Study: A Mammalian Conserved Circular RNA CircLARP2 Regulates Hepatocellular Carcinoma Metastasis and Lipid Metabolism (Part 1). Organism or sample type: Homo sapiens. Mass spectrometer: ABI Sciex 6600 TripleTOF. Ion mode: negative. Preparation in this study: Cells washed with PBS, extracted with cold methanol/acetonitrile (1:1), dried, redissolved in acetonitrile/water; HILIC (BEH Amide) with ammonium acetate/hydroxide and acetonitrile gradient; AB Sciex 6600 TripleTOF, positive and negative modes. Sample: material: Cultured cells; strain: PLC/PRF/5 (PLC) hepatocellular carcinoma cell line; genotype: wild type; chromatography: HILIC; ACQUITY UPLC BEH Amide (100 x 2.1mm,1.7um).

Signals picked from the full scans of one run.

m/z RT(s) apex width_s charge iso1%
888.6159 647 6.1e5 8 - -
852.6154 647 6.0e5 7 - -
1648.1972 647 5.7e5 7 1 87
673.5042 647 4.6e5 9 - -
1508.1099 647 4.1e5 8 1 140
1496.1113 647 3.2e5 7 1 81
1598.1754 647 2.6e5 6 1 94
1643.2093 648 5.1e5 6 1 50
860.5679 648 3.9e5 6 1 56
1675.1834 648 3.1e5 4 1 95
1625.1946 648 2.1e5 5 - -
660.4992 649 1.0e6 6 1 34
1580.1754 649 4.7e5 9 1 31
957.5709 649 3.8e5 4 - -
803.5686 649 3.8e5 12 - -
924.5971 649 3.1e5 7 1 53
780.5947 649 2.3e5 8 - -
1510.1243 650 5.4e5 11 1 88
1604.1880 650 4.0e5 6 1 145
1466.0636 650 3.5e5 5 1 118
753.5649 650 3.5e5 6 - -
814.5620 651 1.1e6 21 - -
1464.0995 651 4.0e5 12 1 96
562.5219 651 3.7e5 5 - -
886.5805 651 3.1e5 7 - -
1493.0921 651 2.6e5 4 - -
1571.1048 651 2.4e5 6 - -
1442.0636 652 7.1e5 7 1 84
1607.1120 652 4.1e5 4 - -
730.5385 652 3.1e5 16 - -
231.9319 652 2.6e5 11 - -
726.5920 653 8.0e5 6 1 44
846.4844 653 7.1e5 7 1 50
716.1605 654 1.5e6 7 1 48
1528.1378 654 1.2e6 12 1 76
1456.0410 654 7.7e5 5 1 61
1404.0460 654 6.9e5 5 1 92
1627.9546 654 4.1e5 18 - -
760.5813 654 3.2e5 7 - -
281.2495 655 1.2e6 13 1 13
842.5923 655 1.0e6 6 - -
800.5838 655 6.5e5 7 - -
1538.1443 655 4.0e5 5 - -
1468.0775 655 3.7e5 14 1 96
452.2799 655 2.1e5 6 - -
1454.0628 656 6.6e5 5 1 56
1481.0789 656 3.5e5 4 - -
255.2336 656 2.8e5 9 - -
1552.1356 657 6.1e5 5 1 112
869.6157 657 2.7e5 8 - -
766.9281 658 7.5e5 6 - -
766.1378 658 6.2e5 6 - -
1540.1376 658 6.0e5 7 1 92
303.2341 658 3.8e5 4 - -
1533.0807 658 3.1e5 4 - -
1526.1166 658 3.0e5 5 - -
1508.0755 658 2.6e5 8 - -
834.5285 659 1.3e6 8 1 65
742.9297 659 9.1e5 7 - -
890.6316 660 1.4e6 8 1 67
1517.1399 660 7.4e5 14 - -
1560.1070 660 5.1e5 4 1 136
1430.0621 660 3.1e5 5 - -
742.9097 660 1.1e6 6 1 52
742.1574 660 1.0e6 7 1 45
906.6274 660 6.2e5 8 1 56
1476.0077 660 3.9e5 5 - -
872.4989 660 3.5e5 10 - -
367.3593 661 4.1e5 6 - -
217.8262 661 2.7e5 22 - -
1516.1365 662 9.1e5 14 - -
1554.1457 662 5.4e5 12 1 73
842.6232 662 5.0e5 6 - -
781.5629 662 3.1e5 6 - -
747.5634 662 2.9e5 9 - -
1506.1531 663 1.1e6 7 1 106
873.6733 663 1.0e6 6 1 67
1626.9560 663 5.0e5 6 - -
1462.9975 663 3.0e5 7 - -
1628.9592 663 2.7e5 6 - -
880.6092 664 9.9e5 7 1 60
729.5101 664 3.1e5 4 - -
1253.7600 665 9.7e5 7 1 72
796.5881 665 8.6e5 10 - -
789.0053 665 7.1e5 6 - -
1600.1897 665 6.1e5 6 1 90
778.5791 666 7.5e5 4 1 47
1582.1826 666 3.5e5 7 1 115
827.6036 666 3.1e5 15 - -
1626.2058 666 2.7e5 5 - -
1558.1845 667 1.2e6 7 1 110
1588.1970 667 7.9e5 6 1 123
1513.1430 667 5.6e5 8 - -
918.5418 667 3.1e5 4 1 61
1609.2033 667 2.8e5 6 1 140
596.5290 667 2.8e5 5 - -
1508.1671 668 1.3e6 7 1 87
538.5222 668 1.3e6 6 1 40
903.6003 668 1.3e6 6 1 52
784.5894 668 1.3e6 9 1 65
886.5819 668 6.1e5 8 1 48
1379.8456 668 4.3e5 8 1 63
847.6593 668 3.5e5 12 - -
1593.1987 668 2.9e5 6 - -
1315.0784 668 2.5e5 4 - -
1578.1830 668 2.2e5 17 - -
892.6463 669 1.1e6 7 1 44
1544.1498 669 1.1e6 7 1 73
1548.1462 669 9.2e5 6 1 91
704.5267 669 8.3e5 10 1 56
1539.1827 669 5.7e5 5 - -
1566.1990 669 4.7e5 7 - -
882.5854 669 3.2e5 17 1 74
1614.2085 669 3.1e5 6 - -
818.1713 669 2.3e5 6 - -
1494.1330 670 1.4e6 6 1 89
1235.8044 670 1.4e6 7 1 91
842.5348 670 1.1e6 9 1 62
1550.0971 670 8.3e5 4 1 132
1574.1683 670 5.1e5 11 1 124
1484.1676 670 4.5e5 5 - -
217.8303 670 3.0e5 7 - -
904.5063 670 2.9e5 5 - -
1542.1540 670 2.6e5 8 - -
855.6632 670 2.0e5 4 - -
327.2339 670 1.6e5 7 - -
1560.1985 671 1.4e6 9 - -
841.6504 671 1.0e6 7 1 72
1590.2117 671 7.8e5 13 1 87
832.5701 671 3.6e5 6 - -
852.6146 671 3.1e5 14 - -
1464.1341 671 3.1e5 8 - -
912.5985 671 2.2e5 9 - -
552.5013 671 2.0e5 6 - -
1565.1982 672 1.0e6 10 - -
1561.2038 673 1.1e6 11 - -
1470.1322 673 1.1e6 7 1 100
1496.1434 673 7.6e5 14 1 80
1602.2089 673 2.5e5 8 1 72
699.5172 674 1.6e5 10 - -
1050.6803 675 1.3e6 7 1 55
1489.1444 675 9.6e5 14 - -
1551.1831 675 3.8e5 11 1 60
791.1821 675 3.7e5 7 - -
1604.1886 676 5.7e5 10 1 93
1476.1426 676 3.0e5 7 1 100
916.6063 676 2.5e5 8 - -
926.5763 676 2.3e5 12 - -
874.5625 676 2.0e5 10 - -
909.6484 677 7.1e5 10 - -
828.6162 677 5.9e5 18 1 51
1523.1655 678 1.3e6 9 1 41
550.5229 678 5.2e5 7 1 41
929.6181 678 1.7e5 7 - -
1586.2153 679 5.6e5 7 1 88
1024.6641 679 5.5e5 6 1 57
920.5576 679 5.4e5 11 1 54
1612.2307 679 3.7e5 6 1 72
1630.2016 679 3.3e5 10 1 70
828.5764 679 2.8e5 23 - -
1577.1938 679 2.5e5 6 - -
844.5501 680 5.7e5 6 1 49
1548.1790 680 5.2e5 8 1 106
811.5318 680 2.9e5 8 - -
1104.7452 680 2.7e5 7 1 75
872.5673 680 1.9e5 8 - -
1124.7352 681 1.4e6 6 1 63
884.5997 681 1.1e6 7 1 62
762.5443 681 8.0e5 6 1 46
704.5258 681 7.3e5 7 1 57
1217.7911 681 3.7e5 6 1 61
903.6010 681 2.9e5 7 - -
781.5991 681 2.0e5 6 - -
578.5177 681 1.9e5 5 - -
1171.7874 681 1.8e5 6 - -
850.6434 681 1.2e5 7 - -
891.5988 682 7.2e5 9 1 43
1467.9178 682 6.4e5 7 1 48
716.5624 682 4.7e5 9 1 52
538.5222 682 4.1e5 6 1 37
876.6174 682 3.3e5 8 1 54
873.6745 682 1.7e5 5 - -
860.5464 683 4.0e5 6 - -
1420.1145 683 3.9e5 6 1 68
959.5296 683 3.5e5 8 2 127
743.5083 683 2.5e5 5 - -
932.6420 684 7.1e5 8 1 62
826.6006 684 5.2e5 7 1 54
1541.1660 684 2.1e5 6 - -
854.6312 684 1.9e5 7 - -
810.6058 684 1.9e5 8 - -
808.6041 684 1.7e5 6 - -
1500.1377 684 1.5e5 4 - -
1446.1331 685 1.3e6 10 1 86
1472.1497 685 9.6e5 10 1 80
906.6272 685 6.9e5 8 1 64
836.5451 685 5.5e5 7 1 46
1494.0970 685 3.5e5 7 1 114
830.4914 686 8.7e5 10 1 47
1376.0526 686 6.4e5 7 1 83
